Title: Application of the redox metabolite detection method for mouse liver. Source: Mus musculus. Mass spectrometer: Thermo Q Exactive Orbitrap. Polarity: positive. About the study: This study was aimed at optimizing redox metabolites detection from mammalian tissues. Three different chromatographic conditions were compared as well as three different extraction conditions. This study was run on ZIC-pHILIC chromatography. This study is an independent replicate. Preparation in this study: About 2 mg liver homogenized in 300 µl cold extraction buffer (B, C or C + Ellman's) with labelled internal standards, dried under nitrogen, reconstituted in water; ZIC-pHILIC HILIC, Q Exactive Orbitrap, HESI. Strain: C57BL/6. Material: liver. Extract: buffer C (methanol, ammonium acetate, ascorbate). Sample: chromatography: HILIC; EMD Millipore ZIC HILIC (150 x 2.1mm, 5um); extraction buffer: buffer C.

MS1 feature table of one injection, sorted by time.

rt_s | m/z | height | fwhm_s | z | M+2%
1236 | 354.780 | 2.1e5 | 44 | - | -
1236 | 276.831 | 1.6e5 | 33 | - | -
1236 | 96.928 | 1.3e5 | 38 | - | -
1236 | 376.788 | 1.3e5 | 32 | - | -
1236 | 476.744 | 8.9e4 | 27 | - | -
1236 | 356.778 | 8.5e4 | 44 | - | -
1236 | 452.699 | 8.3e4 | 27 | - | -
1236 | 180.872 | 7.5e4 | 29 | - | -
1236 | 536.682 | 7.3e4 | 33 | 1 | -
1236 | 598.682 | 5.9e4 | 35 | - | -
1236 | 676.655 | 5.4e4 | 26 | - | -
1236 | 492.692 | 4.9e4 | 35 | - | -
1236 | 698.637 | 4.7e4 | 32 | - | -
1236 | 478.742 | 4.1e4 | 35 | - | -
1236 | 554.652 | 3.2e4 | 24 | - | -
1236 | 338.831 | 3.1e4 | 32 | - | -
1236 | 758.219 | 2.9e4 | 26 | - | -
1236 | 678.653 | 2.9e4 | 23 | - | -
1236 | 508.665 | 2.8e4 | 29 | - | -
1237 | 454.697 | 4.1e4 | 29 | - | -
1237 | 173.117 | 2.7e4 | 68 | - | -
1237 | 638.635 | 2.6e4 | 26 | - | -
1237 | 96.044 | 2.5e4 | 33 | - | -
1239 | 176.869 | 3.0e4 | 24 | - | -
1239 | 800.591 | 2.9e4 | 29 | - | -
1239 | 674.588 | 2.7e4 | 32 | - | -
1239 | 716.610 | 2.2e4 | 18 | - | -
1240 | 514.700 | 8.0e4 | 29 | - | -
1240 | 234.840 | 7.3e4 | 33 | - | -
1240 | 336.810 | 3.8e4 | 42 | - | -
1240 | 736.594 | 3.6e4 | 32 | - | -
1240 | 438.788 | 2.6e4 | 20 | - | -
1240 | 418.756 | 2.6e4 | 35 | - | -
1240 | 216.909 | 2.3e4 | 18 | - | -
1240 | 290.832 | 2.2e4 | 17 | - | -
1242 | 416.742 | 5.3e4 | 35 | - | -
1242 | 494.689 | 3.7e4 | 35 | - | -
1242 | 538.681 | 3.5e4 | 27 | - | -
1242 | 652.611 | 2.8e4 | 21 | - | -
1242 | 762.635 | 2.7e4 | 30 | - | -
1243 | 436.725 | 1.2e5 | 39 | - | -
1243 | 560.726 | 7.1e4 | 36 | - | -
1243 | 332.789 | 5.7e4 | 41 | - | -
1243 | 600.680 | 3.1e4 | 36 | - | -
1243 | 640.698 | 2.9e4 | 24 | - | -
1243 | 462.768 | 2.2e4 | 14 | - | -
1245 | 576.700 | 7.2e4 | 29 | - | -
1245 | 574.637 | 5.8e4 | 35 | - | -
1245 | 798.593 | 4.3e4 | 29 | - | -
1245 | 760.637 | 4.2e4 | 32 | - | -
1252 | 658.615 | 3.1e4 | 23 | - | -
1252 | 203.223 | 2.2e4 | 8 | - | -
